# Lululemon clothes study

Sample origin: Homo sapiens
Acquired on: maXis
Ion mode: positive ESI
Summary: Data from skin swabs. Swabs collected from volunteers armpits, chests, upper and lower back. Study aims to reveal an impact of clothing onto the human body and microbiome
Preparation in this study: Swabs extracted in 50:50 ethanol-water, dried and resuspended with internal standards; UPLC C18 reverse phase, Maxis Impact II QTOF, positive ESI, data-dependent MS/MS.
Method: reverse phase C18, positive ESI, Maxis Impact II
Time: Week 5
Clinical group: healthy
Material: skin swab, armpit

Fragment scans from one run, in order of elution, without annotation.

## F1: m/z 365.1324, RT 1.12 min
365.136;999, 324.948;193, 357.221;153, 350.937;149, 328.844;140, 98.061;136, 308.033;136, 319.162;136, 343.899;136, 207.069;127, 363.212;127, 217.961;123, 253.946;123, 305.139;118, 323.331;114, 219.171;105, 307.198;105, 330.968;105, 209.077;101, 133.038;92, 359.249;92, 173.053;88, 300.882;88, 323.027;88, 350.262;88, 356.969;75, 294.870;70, 270.988;61, 363.367;31

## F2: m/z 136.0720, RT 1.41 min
136.073;999, 118.960;200

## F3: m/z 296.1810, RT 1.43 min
183.100;999, 266.948;256, 203.056;204, 136.071;183, 165.081;167, 238.885;157, 139.053;152, 222.990;141, 237.113;141, 191.075;136, 269.021;131, 279.093;125, 185.105;120, 235.081;110, 184.103;99, 211.074;99, 254.044;58

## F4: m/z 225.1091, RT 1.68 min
225.112;999, 174.105;300, 172.933;274, 191.045;274, 177.979;265, 144.013;230, 190.941;230, 162.106;212, 155.084;195, 98.974;177, 165.101;177, 162.027;168, 136.078;159, 183.011;133, 85.027;71

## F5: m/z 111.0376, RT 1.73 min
99.529;999, 90.517;296, 96.007;296, 100.484;280, 108.789;104

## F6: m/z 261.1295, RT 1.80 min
261.131;999, 243.910;150, 109.103;141, 136.075;119, 252.004;110, 233.073;88, 177.002;84, 205.127;84, 217.076;84, 239.942;84, 243.046;84

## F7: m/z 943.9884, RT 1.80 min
943.983;999, 505.756;309, 248.046;254, 311.183;200, 595.061;191, 640.710;182, 814.084;182, 734.679;164, 924.435;164, 580.677;154, 593.789;154, 925.283;127, 741.990;100

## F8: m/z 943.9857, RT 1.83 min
943.983;999, 683.263;275, 883.756;275, 729.791;266, 657.927;238, 699.927;238, 760.603;220, 253.105;183, 353.085;183, 718.842;147, 520.857;128

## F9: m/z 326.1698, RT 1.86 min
326.168;999, 115.078;167, 112.088;162, 179.120;152, 209.094;146, 237.143;141, 175.936;136, 227.230;136, 152.100;131, 174.992;131, 205.102;125, 264.173;125, 281.146;120, 297.097;120, 268.150;115, 208.155;110, 284.918;105, 278.135;84, 307.152;84, 306.940;78, 281.012;73

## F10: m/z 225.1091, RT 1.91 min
225.107;999, 151.077;342, 90.978;287, 162.027;231, 158.962;222, 177.979;222, 206.934;176, 186.122;74

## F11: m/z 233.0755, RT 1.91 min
150.935;999

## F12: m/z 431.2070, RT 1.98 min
257.149;999, 275.160;339, 111.080;214, 147.076;195, 201.054;160, 183.042;143, 130.048;140, 219.066;125, 221.042;110, 258.152;104, 329.114;102, 373.101;83, 268.099;77, 276.165;76, 202.034;69, 269.076;65, 251.071;64, 101.069;63, 239.137;59, 129.065;53, 251.108;52, 131.064;49, 225.051;49, 310.105;49, 397.186;49, 415.117;49, 311.104;48, 221.084;45, 245.071;44, 252.067;44, 240.126;42, 353.104;42, 173.054;41, 269.119;41, 327.135;41, 167.021;38

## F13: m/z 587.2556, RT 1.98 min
313.112;999, 297.142;588, 201.060;441, 329.107;441, 450.193;411, 373.104;362, 289.105;257, 304.113;251, 501.191;251, 258.072;233, 327.135;227, 130.050;215, 185.008;215, 329.079;215, 341.013;215, 355.094;208, 310.105;202, 288.121;196, 372.128;196, 389.137;196, 450.696;196, 484.185;196, 295.106;184, 184.028;178, 276.166;178, 348.111;178, 365.272;172, 443.182;172, 268.099;165, 281.126;165, 183.043;159, 203.028;159, 221.047;159, 244.246;159, 452.199;159, 453.042;159

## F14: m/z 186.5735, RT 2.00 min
175.067;999, 157.054;812, 166.063;767, 148.053;321, 124.004;312, 111.076;303, 127.029;294, 165.044;294, 139.999;285, 176.994;285, 161.032;277, 184.069;259, 184.986;259, 113.015;241, 97.992;223, 142.011;223, 185.021;223, 172.004;214, 178.035;214, 151.082;205, 145.990;196, 95.084;178, 160.026;170, 155.975;134, 157.012;134, 157.809;116, 166.913;116, 167.106;116

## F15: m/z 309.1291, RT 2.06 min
309.132;999, 214.966;300, 292.083;292, 203.056;252, 194.141;227, 292.059;227, 177.127;162, 271.910;162, 167.039;154, 249.988;154, 269.097;154, 287.125;138, 212.164;130, 170.220;49

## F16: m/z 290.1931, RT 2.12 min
145.054;999, 262.939;772, 276.157;749, 256.064;727, 139.037;704, 205.910;681, 261.024;658, 206.997;636, 238.095;636, 137.058;568, 147.046;568, 165.053;545, 170.113;545, 251.123;522, 268.803;500, 145.025;477, 174.966;477, 274.112;431, 229.086;409, 287.034;204

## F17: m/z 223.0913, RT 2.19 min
223.092;999, 212.939;308, 185.005;283, 211.054;266, 212.913;266, 211.077;258, 114.057;241, 185.079;241, 216.968;233, 101.097;200, 136.108;191, 154.022;191, 209.068;191, 154.059;142

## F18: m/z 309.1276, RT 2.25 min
309.131;999, 223.023;192, 189.030;181, 191.083;165, 99.079;159, 185.078;159, 277.067;148, 85.026;132, 291.049;132, 225.088;126, 251.059;126, 292.038;126, 93.072;121, 245.037;115, 249.103;115, 177.137;110, 201.083;110, 163.027;99, 179.051;99, 158.919;88, 264.908;88, 285.083;88, 263.158;82, 307.124;66, 218.034;55, 280.812;33

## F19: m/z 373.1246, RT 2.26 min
373.126;999, 213.113;279, 234.050;270, 311.221;261, 119.084;225, 187.135;225, 192.974;225, 371.245;225, 260.043;207, 221.227;189, 264.173;180, 329.090;180, 371.195;180, 322.011;171, 329.187;162, 302.168;153, 326.026;144, 151.038;135, 195.113;90, 268.874;81, 322.183;81

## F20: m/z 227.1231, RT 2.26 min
227.125;999, 98.972;581, 225.066;477, 105.070;462, 168.088;462, 125.059;313, 190.993;298, 196.063;298, 209.077;298, 208.970;283

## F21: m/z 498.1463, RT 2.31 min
185.079;999, 498.152;692, 170.056;272, 115.041;245, 275.081;193, 163.037;184, 193.096;166, 197.082;166, 252.975;166, 186.086;162, 496.394;158, 85.027;153, 153.060;153, 387.041;149, 319.048;145, 471.114;145, 97.031;140, 197.012;140, 283.151;140, 411.134;140, 177.000;136, 251.122;131, 297.069;131, 321.090;131, 351.104;131, 496.310;131, 87.044;127, 209.079;127, 120.061;123, 403.116;123, 453.135;123, 141.035;118, 227.093;118, 279.169;118, 333.046;118, 219.017;114

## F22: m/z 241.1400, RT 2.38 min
241.143;999, 223.166;186, 145.054;174, 183.103;174, 189.123;174, 93.066;168, 132.082;168, 180.135;168, 225.141;168, 99.042;163, 197.131;157, 165.058;145, 158.992;139, 194.071;122, 135.078;116, 123.118;110, 207.109;105, 142.095;70

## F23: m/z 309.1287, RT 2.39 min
309.131;999, 284.929;241, 141.090;226, 180.092;219, 286.221;211, 251.132;182, 98.061;168, 167.042;168, 291.148;168, 272.193;160, 214.077;153, 307.188;153, 268.878;146, 257.919;139, 264.899;139, 291.093;139, 307.149;139

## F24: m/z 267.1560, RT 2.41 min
267.155;999, 141.092;403, 236.151;376, 140.974;348, 195.091;348, 265.103;312, 251.094;302, 257.106;293, 118.067;284, 249.116;248, 177.034;220, 209.082;220, 251.163;220, 262.031;211, 249.066;165, 122.844;147, 186.139;101, 235.961;55

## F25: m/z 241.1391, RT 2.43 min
241.140;999, 194.049;287, 229.098;287, 157.074;222, 85.065;209, 101.055;209, 165.086;202, 148.108;157, 159.117;150, 195.040;144, 113.057;137, 202.002;137, 225.145;137, 182.099;118, 205.121;118, 99.047;85, 163.103;85, 104.881;39

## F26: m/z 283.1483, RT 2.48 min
283.152;999, 265.141;128, 175.037;109, 267.951;92, 111.118;87, 270.019;87, 136.071;81, 219.038;81, 245.899;81, 265.103;81, 127.074;73, 248.046;71, 260.059;68, 246.990;65, 255.035;65, 266.142;62, 239.147;60, 281.145;60, 224.098;57, 261.024;57, 196.068;54, 223.094;49, 113.062;46, 247.087;46, 267.179;46, 267.117;43

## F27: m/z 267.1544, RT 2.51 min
267.155;999, 225.044;222, 242.764;222, 149.983;199, 209.077;181, 223.097;181, 86.064;175, 214.992;175, 249.112;175, 109.064;169, 229.982;169, 208.010;164, 167.049;158, 187.110;152, 249.204;152, 251.129;152, 133.088;146, 187.075;146, 197.101;146, 160.987;140, 210.883;140, 129.055;123, 231.058;123, 107.045;111, 189.126;111, 208.099;111, 209.108;93, 183.011;76, 241.014;64

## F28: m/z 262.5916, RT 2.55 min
251.085;999, 260.093;580, 177.013;490, 247.129;428, 227.065;401, 234.041;401, 194.074;392, 252.114;357, 224.083;348, 229.155;339, 182.075;330, 191.060;330, 98.966;312, 111.042;312, 181.101;312, 175.042;294, 167.075;285, 184.050;277, 243.074;277, 152.046;268, 107.089;259, 257.072;259, 180.041;250, 197.048;250, 203.065;250, 217.127;250, 158.109;232, 171.078;232, 221.082;232, 166.044;223, 173.103;223, 173.132;223, 201.001;223, 202.115;223, 207.103;223, 252.089;223

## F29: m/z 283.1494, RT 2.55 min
283.151;999, 251.086;446, 265.142;259, 265.106;238, 221.076;213, 227.072;213, 242.079;198, 263.101;193, 180.062;188, 187.061;188, 146.998;183, 233.210;183, 168.044;172, 170.053;167, 179.056;167, 98.976;162, 209.071;162, 252.096;162, 176.989;157, 185.054;157, 258.069;157, 95.088;152, 109.062;152, 154.046;152, 165.993;152, 128.985;147, 135.118;147, 167.070;147, 211.103;147, 99.042;142, 220.035;142, 150.102;137, 197.076;137, 272.078;137, 91.054;127, 101.063;122

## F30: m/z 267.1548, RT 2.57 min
267.158;999, 169.083;173, 183.046;173, 129.100;145, 165.086;140, 209.149;140, 248.086;131, 209.120;121, 153.052;112, 187.099;112, 223.172;112, 251.126;112, 169.052;107, 215.056;98, 249.104;98, 185.013;89, 209.019;89, 265.113;70, 249.138;61
